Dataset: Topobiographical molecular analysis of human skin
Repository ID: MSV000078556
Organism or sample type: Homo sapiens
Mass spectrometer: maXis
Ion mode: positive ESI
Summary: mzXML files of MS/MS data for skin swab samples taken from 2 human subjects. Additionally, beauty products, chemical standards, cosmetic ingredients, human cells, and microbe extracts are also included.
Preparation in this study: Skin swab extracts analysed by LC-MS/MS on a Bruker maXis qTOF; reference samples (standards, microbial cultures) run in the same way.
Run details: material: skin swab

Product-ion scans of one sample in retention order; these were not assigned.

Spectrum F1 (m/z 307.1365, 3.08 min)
109.1018 | 17; 127.0424 | 18; 139.1134 | 18; 156.0893 | 19; 201.1124 | 20; 209.1477 | 17; 230.8660 | 18; 247.1353 | 19; 250.1543 | 20; 267.7221 | 17; 283.0424 | 17; 287.1142 | 18; 289.1307 | 22; 305.1324 | 100

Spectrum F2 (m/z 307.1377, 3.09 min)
105.0368 | 19; 113.0957 | 19; 121.0994 | 30; 135.0284 | 20; 177.9960 | 23; 181.0471 | 27; 213.1023 | 20; 219.0582 | 21; 271.1857 | 23; 276.1310 | 24; 283.0302 | 21; 286.0673 | 21; 289.1305 | 26; 305.1344 | 100

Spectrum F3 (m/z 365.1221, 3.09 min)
133.0902 | 44; 137.0621 | 42; 177.8262 | 46; 243.0973 | 60; 248.0867 | 44; 250.0945 | 44; 259.0843 | 42; 267.2114 | 54; 275.1144 | 42; 291.0725 | 44; 309.1512 | 52; 309.1757 | 77; 313.0943 | 42; 363.1734 | 100

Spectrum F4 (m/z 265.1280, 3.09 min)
95.0474 | 12; 107.0452 | 20; 167.1028 | 35; 189.1271 | 16; 191.1051 | 15; 205.0842 | 20; 207.1378 | 19; 209.1150 | 100; 213.1262 | 22; 217.0832 | 16; 227.1592 | 12; 231.1344 | 15; 249.1391 | 41; 263.1214 | 19

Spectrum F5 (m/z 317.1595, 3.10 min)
105.0308 | 15; 106.0350 | 10; 107.0475 | 100; 108.0490 | 12; 133.0620 | 25; 147.0785 | 14; 149.0572 | 67; 150.0598 | 13; 176.1142 | 8; 177.0879 | 19; 187.1096 | 10; 220.1031 | 10; 225.1082 | 8; 282.1585 | 8

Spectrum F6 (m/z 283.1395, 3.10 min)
107.0485 | 100; 125.0924 | 27; 131.0476 | 35; 133.0635 | 47; 147.0795 | 26; 149.0539 | 21; 167.1403 | 28; 168.1391 | 19; 183.0990 | 27; 184.1058 | 29; 187.1069 | 28; 258.1347 | 23; 266.1270 | 22; 267.1562 | 21

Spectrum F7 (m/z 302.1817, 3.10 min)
99.0434 | 16; 107.0483 | 15; 119.0825 | 11; 130.0650 | 11; 155.0626 | 12; 176.1256 | 11; 177.0886 | 18; 178.0894 | 19; 209.1140 | 62; 232.0849 | 11; 249.1474 | 25; 267.1566 | 100; 268.1635 | 27; 285.2743 | 16

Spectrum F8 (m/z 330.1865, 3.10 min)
105.0307 | 21; 137.0564 | 9; 149.0567 | 100; 151.0752 | 8; 155.1048 | 11; 191.1067 | 9; 209.1152 | 8; 221.0885 | 7; 249.1803 | 8; 270.0235 | 7; 285.1050 | 9; 287.1269 | 8; 313.1698 | 8; 314.1808 | 6

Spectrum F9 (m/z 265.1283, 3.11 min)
99.0862 | 24; 135.0751 | 23; 155.1053 | 39; 164.1185 | 21; 191.1166 | 23; 205.0334 | 21; 209.1150 | 100; 210.1179 | 24; 231.1379 | 33; 235.0839 | 22; 246.1423 | 22; 247.1289 | 30; 249.1427 | 64; 263.1235 | 47

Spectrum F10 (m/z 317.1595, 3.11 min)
105.0319 | 34; 107.0467 | 25; 108.0493 | 12; 121.0628 | 7; 147.0774 | 10; 149.0575 | 100; 150.0604 | 11; 177.0882 | 18; 178.0912 | 11; 220.1044 | 7; 226.0578 | 7; 279.1403 | 8; 281.1702 | 15; 285.1090 | 8

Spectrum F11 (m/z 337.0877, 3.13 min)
111.0793 | 11; 127.0075 | 13; 136.0747 | 14; 160.9477 | 10; 197.1202 | 12; 200.0817 | 11; 203.1065 | 12; 239.1772 | 12; 249.0374 | 12; 251.1228 | 11; 319.1211 | 10; 331.2421 | 12; 334.2776 | 11; 335.1803 | 100

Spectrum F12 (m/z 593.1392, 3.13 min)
123.0413 | 15; 139.0378 | 25; 151.0364 | 13; 289.0678 | 23; 290.0701 | 12; 291.0808 | 29; 301.0669 | 12; 303.0821 | 34; 304.0891 | 8; 307.1466 | 8; 365.1366 | 11; 441.1146 | 100; 442.1134 | 23; 453.1150 | 9
